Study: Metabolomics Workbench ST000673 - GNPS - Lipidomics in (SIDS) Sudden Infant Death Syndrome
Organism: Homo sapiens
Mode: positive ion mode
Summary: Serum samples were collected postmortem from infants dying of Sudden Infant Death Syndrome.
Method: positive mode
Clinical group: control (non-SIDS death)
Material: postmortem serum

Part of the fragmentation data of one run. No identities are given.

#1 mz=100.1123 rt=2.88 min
• [53.0020,0.02]
• [53.0431,0.04]
• [53.0494,0.02]
• [55.0574,1.00]
• [55.0820,0.02]
• [58.0705,0.02]
• [59.0663,0.05]
• [65.0390,0.01]
• [83.0875,0.73]
• [100.1141,0.92]

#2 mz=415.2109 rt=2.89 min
• [88.1162,0.23]
• [102.1230,0.03]
• [119.0857,1.00]
• [135.0828,0.19]
• [256.9658,0.21]
• [295.1908,0.23]
• [334.3184,0.11]
• [354.9037,0.17]
• [397.3225,0.18]
• [398.2275,0.44]
• [398.3409,0.41]
• [398.3585,0.18]

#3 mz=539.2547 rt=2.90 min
• [104.1068,0.01]
• [107.0510,0.03]
• [117.0695,0.02]
• [131.0507,0.02]
• [131.0834,0.03]
• [144.0578,0.02]
• [145.0654,0.01]
• [147.0780,0.01]
• [159.0798,0.20]
• [175.0142,0.06]
• [184.0736,0.09]
• [185.0752,0.04]
• [231.0749,0.06]
• [253.1210,0.02]
• [392.3578,0.05]
• [483.1861,0.15]
• [486.3725,0.03]
• [504.4067,0.10]
• [521.3788,0.09]
• [521.4188,0.01]
• [522.4206,0.36]
• [539.2520,1.00]

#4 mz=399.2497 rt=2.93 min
• [57.0706,0.01]
• [59.0633,0.02]
• [88.1141,0.04]
• [98.9894,0.02]
• [101.0971,0.05]
• [125.0028,0.01]
• [199.0738,0.22]
• [256.9569,0.04]
• [296.2988,0.03]
• [299.1615,0.27]
• [338.9568,0.01]
• [338.9738,0.04]
• [358.2609,0.01]
• [363.2971,0.02]
• [364.2458,0.03]
• [364.3253,0.02]
• [381.3203,0.04]
• [382.2020,0.05]
• [399.2469,1.00]

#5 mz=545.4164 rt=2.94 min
• [165.0301,0.05]
• [183.0415,0.15]
• [229.0020,0.34]
• [247.1599,0.02]
• [273.1839,0.02]
• [295.2283,0.01]
• [321.2380,0.02]
• [361.1001,0.01]
• [379.1065,0.09]
• [417.1472,0.02]
• [435.1695,1.00]
• [510.4066,0.02]
• [527.4125,0.04]
• [545.4150,0.57]

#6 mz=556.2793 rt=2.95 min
• [89.0618,0.05]
• [133.0839,0.05]
• [159.0793,0.17]
• [175.0164,0.06]
• [177.1101,0.09]
• [207.0320,0.04]
• [209.0292,0.05]
• [223.0635,0.07]
• [225.0670,0.05]
• [266.9995,0.06]
• [355.0672,0.09]
• [357.0678,0.24]
• [371.0911,0.08]
• [371.1074,0.10]
• [371.2272,0.22]
• [372.0896,0.05]
• [372.1056,0.10]
• [373.0956,0.39]
• [483.1903,0.13]
• [521.1403,0.06]
• [539.2530,1.00]
• [539.4210,0.20]

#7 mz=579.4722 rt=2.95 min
• [59.0634,0.09]
• [147.1172,0.01]
• [171.1027,0.01]
• [391.3851,0.01]
• [478.2005,0.03]
• [517.3142,0.02]
• [519.3395,0.02]
• [519.3660,0.01]
• [534.2745,0.07]
• [543.4462,0.01]
• [543.4715,0.01]
• [543.4874,0.01]
• [547.3994,0.02]
• [547.4348,0.01]
• [561.4510,0.01]
• [561.4818,0.11]
• [579.4708,1.00]

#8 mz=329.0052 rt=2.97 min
• [88.1159,0.12]
• [98.9845,1.00]
• [128.9564,0.06]
• [155.0807,0.02]
• [174.9903,0.42]
• [176.9911,0.20]
• [197.0759,0.03]
• [252.9947,0.48]
• [268.9518,0.09]
• [284.2946,0.12]
• [287.1874,0.03]
• [312.2685,0.13]
• [329.0017,0.73]

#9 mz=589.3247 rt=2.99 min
• [59.0631,0.30]
• [571.3920,0.01]
• [589.3226,1.00]

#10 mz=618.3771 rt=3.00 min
• [88.0771,0.02]
• [88.1132,0.29]
• [119.0852,0.01]
• [184.0705,0.01]
• [228.9997,0.01]
• [379.1148,0.01]
• [397.1963,0.01]
• [435.1678,0.06]
• [499.1465,0.02]
• [500.1521,0.01]
• [531.2687,0.10]
• [545.1451,0.01]
• [545.2845,0.02]
• [558.1696,0.03]
• [559.1645,0.10]
• [560.3820,0.01]
• [573.3178,0.01]
• [600.1597,0.01]
• [616.2073,0.02]
• [618.3719,1.00]

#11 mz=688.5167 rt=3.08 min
• [89.0632,0.01]
• [133.0855,0.04]
• [177.0878,0.08]
• [177.1115,0.01]
• [184.0725,0.04]
• [265.1655,0.01]
• [309.1733,0.01]
• [503.2896,0.04]
• [503.3109,0.06]
• [547.4045,0.01]
• [628.3927,0.01]
• [629.4742,0.05]
• [630.4677,0.01]
• [630.4991,0.01]
• [647.4445,0.17]
• [647.4830,0.01]
• [653.4341,0.01]
• [671.4812,0.02]
• [686.3088,0.02]
• [688.5085,1.00]

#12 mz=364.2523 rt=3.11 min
• [57.0743,0.02]
• [71.0873,0.01]
• [84.0872,0.01]
• [85.1030,0.01]
• [86.1058,0.02]
• [95.0845,0.01]
• [96.0892,0.01]
• [97.0977,0.02]
• [151.1003,0.02]
• [236.2446,0.01]
• [253.2482,0.03]
• [254.2550,0.02]
• [255.2587,0.06]
• [273.2731,0.02]
• [322.1935,0.01]
• [323.2260,1.00]
• [327.2844,0.03]
• [328.2507,0.01]
• [329.2953,0.38]
• [341.2342,0.04]
• [347.3060,0.33]
• [364.2487,0.07]
